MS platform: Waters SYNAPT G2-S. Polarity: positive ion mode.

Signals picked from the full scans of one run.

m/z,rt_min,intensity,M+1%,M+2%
300.180,2.87,9.2e2,-,-
182.058,2.87,8.9e2,-,-
143.086,2.87,7.8e2,-,-
275.093,2.87,6.1e2,-,-
297.130,2.93,1.9e3,-,-
304.153,2.93,1.4e3,-,-
325.163,2.93,1.1e3,-,-
257.081,2.93,9.5e2,-,-
293.134,2.93,8.4e2,-,-
128.063,2.93,7.7e2,-,-
445.166,2.93,7.5e2,-,-
319.117,2.93,7.1e2,-,-
125.987,2.99,1.3e3,-,-
194.117,2.99,9.8e2,-,-
275.126,2.99,6.6e2,-,-
231.063,3.07,1.9e3,-,-
367.099,3.07,1.7e3,-,-
230.077,3.07,9.2e2,-,-
313.108,3.07,7.4e2,-,-
235.132,3.07,7.3e2,-,-
473.104,3.07,6.3e2,-,-
451.156,3.07,5.5e2,-,-
469.167,3.13,1.5e3,-,-
217.122,3.13,8.4e2,-,-
183.065,3.13,8.3e2,-,-
263.128,3.13,5.9e2,-,-
201.055,3.13,4.2e2,-,-
172.976,3.21,1.6e3,-,-
252.124,3.21,9.9e2,-,-
429.120,3.21,3.7e2,-,-
313.162,3.21,3.4e2,-,-
119.050,3.26,1.7e3,-,-
374.253,3.34,1.6e3,-,-
243.064,3.34,1.4e3,-,-
132.081,3.34,1.2e3,-,-
293.137,3.34,1.1e3,-,-
170.061,3.34,1.0e3,-,-
371.130,3.34,6.5e2,-,-
123.117,3.34,4.5e2,-,-
273.167,3.40,1.9e3,-,-
